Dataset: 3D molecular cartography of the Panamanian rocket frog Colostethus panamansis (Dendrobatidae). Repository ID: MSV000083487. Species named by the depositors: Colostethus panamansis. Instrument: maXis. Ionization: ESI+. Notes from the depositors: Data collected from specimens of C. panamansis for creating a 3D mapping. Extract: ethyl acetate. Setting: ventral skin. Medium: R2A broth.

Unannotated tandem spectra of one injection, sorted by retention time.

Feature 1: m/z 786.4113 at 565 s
136.0637	2.6
169.0981	2.4
183.1501	2.9
185.0947	3.6
213.0875	54.7
214.0922	6.7
229.1552	100.0
230.1581	12.8
238.1201	3.5
247.1088	4.9
284.1245	35.8
285.1289	4.1
300.1926	7.7
348.0702	4.8
372.1527	3.8
441.1802	2.5
487.1820	31.0
488.1871	6.8
512.2731	15.2
513.2822	2.5
530.2255	3.8
558.2186	11.1
559.2190	3.9

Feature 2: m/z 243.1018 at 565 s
116.0517	7.9
118.9202	7.6
120.0788	11.4
126.0743	6.7
130.0685	8.7
135.0246	6.0
143.1163	6.4
145.0766	29.6
146.0789	5.4
151.0896	8.1
154.0731	11.8
158.0543	5.8
169.1172	7.9
170.0721	26.0
170.9110	6.1
172.0887	87.0
182.0792	5.5
183.0744	7.5
190.9594	6.1
195.1366	5.6
197.0890	5.8
197.1268	13.1
198.0677	100.0
198.1049	31.1
199.0635	9.9
200.0785	19.9
216.0753	57.5
217.0826	10.3

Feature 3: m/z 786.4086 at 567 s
120.0817	5.6
136.0596	9.2
137.0625	3.6
173.0982	3.2
183.1411	3.3
185.0908	3.4
213.0878	61.7
214.0880	8.7
229.1550	100.0
230.1586	8.6
245.1146	4.1
247.1087	5.7
256.1296	3.8
263.1438	3.7
284.1266	39.6
285.1267	5.1
300.1912	5.3
348.0702	19.1
372.1483	4.3
387.2119	3.3
435.2165	4.3
448.2158	3.1
487.1855	28.7
488.1967	8.4
512.2707	6.8
513.2734	4.7
558.2171	10.0
559.2248	9.9

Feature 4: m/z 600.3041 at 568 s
102.0553	29.8
120.0862	6.5
129.0629	5.6
132.1033	6.5
136.0639	10.2
150.0591	17.4
181.0980	55.1
197.1265	78.7
198.1342	9.3
208.1058	5.8
209.0915	53.2
210.0942	7.0
215.1398	43.4
216.1420	8.1
229.1509	9.2
243.1280	8.7
245.1060	6.5
261.1372	6.4
263.1437	15.6
310.1395	17.7
311.1352	6.4
338.1365	100.0
339.1440	11.0
348.0673	18.5
423.2252	52.2
424.2233	16.9
451.2213	9.4
598.3105	6.9

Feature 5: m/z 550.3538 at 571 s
97.0290	34.0
116.0701	16.8
129.0653	12.8
136.0621	11.6
167.0779	10.4
183.1487	79.0
197.1270	26.6
209.1026	14.0
211.1438	39.5
213.0879	11.2
227.0668	23.7
228.0650	10.3
229.1542	100.0
230.1608	24.7
231.1535	9.2
239.1292	12.8
241.0846	11.8
244.0918	12.7
258.1181	12.7
277.0758	25.4
304.1262	10.4
320.1246	10.3
322.1730	45.9
323.1801	25.4
326.2058	93.3
348.0667	12.8
369.1451	9.9
373.1299	10.7

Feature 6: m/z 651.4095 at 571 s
136.0633	9.3
167.1171	5.1
183.1473	11.5
195.1146	4.9
211.1452	11.6
229.1533	6.2
233.1599	3.8
244.1311	4.3
278.0728	3.1
279.1355	3.1
280.2025	21.3
308.1944	12.0
309.1959	4.2
312.1951	4.2
322.1768	26.9
326.2109	5.1
330.1538	3.6
330.2042	21.5
331.2095	4.8
348.0724	11.0
391.2477	3.7
409.2466	7.1
419.2356	7.7
427.2553	100.0
428.2667	13.2
429.2681	4.1
532.3101	5.2
633.3772	4.0

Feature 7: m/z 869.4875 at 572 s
120.0811	3.1
136.0608	5.4
199.1081	6.7
217.1336	24.7
227.1029	18.8
228.1041	3.6
229.1191	3.1
245.1288	8.9
247.1317	7.0
288.1695	4.2
326.1718	8.3
344.1813	100.0
345.1853	15.6
348.0735	13.9
349.0708	3.6
351.1997	3.2
379.1976	11.2
380.2032	3.1
471.2244	6.5
491.2515	4.6
492.2446	3.0
498.2655	6.7
499.2707	5.2
526.2678	16.6
527.2665	5.6
588.3006	25.7
589.3028	8.2
659.3330	5.2

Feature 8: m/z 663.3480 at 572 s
121.0887	15.7
136.0616	100.0
166.0873	13.7
183.1551	14.2
187.1120	14.3
197.1268	13.8
226.9779	13.8
244.1261	21.3
306.0352	13.6
329.1242	16.3
348.0686	62.4
374.1680	14.9
378.2040	16.7
398.1726	18.0
411.1694	20.0
431.1821	14.4
477.2644	13.4
493.2062	20.8
495.2122	15.4
560.2845	31.6
561.2775	24.4
564.2906	16.0
581.7745	16.8
591.8039	15.8
606.2908	22.4
619.3019	14.2
622.0295	48.7
661.3393	22.0

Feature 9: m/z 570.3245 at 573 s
126.0540	5.0
136.0626	4.7
155.0820	2.1
167.1150	2.3
183.1114	7.7
195.1144	4.1
197.1247	2.3
217.1312	2.7
225.1237	9.2
249.0506	2.5
251.1415	3.0
263.1386	100.0
264.1424	11.4
280.1690	2.3
308.1581	4.0
309.1669	2.3
360.1934	68.4
361.1975	23.1
362.2030	2.1
408.1820	2.5

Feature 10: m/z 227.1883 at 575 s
96.0780	2.0
98.0942	5.4
107.0476	3.6
113.0330	2.9
114.0385	3.3
114.0909	11.8
120.0441	3.3
124.0774	2.7
126.0907	2.9
136.9910	2.3
139.0912	3.3
140.0704	3.2
154.1595	18.8
155.1684	2.5
169.0705	3.1
182.1563	16.5
183.1553	2.5
188.0375	2.2
190.9589	2.3
198.0647	2.1
199.1831	5.9
210.0758	100.0
211.0170	2.2
211.0782	14.0

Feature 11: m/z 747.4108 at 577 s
112.0483	4.5
136.0739	7.9
171.0758	4.5
183.1479	5.4
209.1330	4.8
217.1324	4.5
229.1502	5.3
233.1274	100.0
234.1348	10.1
235.1008	4.8
245.0902	4.9
259.1035	5.3
261.1221	44.6
262.1284	11.3
279.1348	8.2
302.1075	4.8
341.1791	6.2
342.1876	5.3
346.2083	4.8
348.0751	20.6
372.1989	7.5
376.1842	15.7
377.1885	6.6
441.2539	7.0
469.2411	20.4
489.2633	4.3
537.2266	4.5
604.3170	5.2

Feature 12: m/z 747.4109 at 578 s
136.0641	25.4
166.0510	8.5
183.1450	7.1
211.1387	8.4
213.1211	6.0
227.1036	7.4
233.1271	100.0
234.1300	14.5
236.1126	8.0
247.1272	6.2
261.1252	51.8
262.1294	6.8
263.1373	21.8
279.1340	14.1
289.0859	6.4
302.1099	8.7
341.1794	11.9
346.2090	6.5
348.0721	28.9
368.1889	7.8
372.1954	5.8
376.1845	35.0
401.1737	6.0
417.1433	10.9
441.2473	9.3
469.2409	16.9
632.3147	6.0
730.3559	5.8
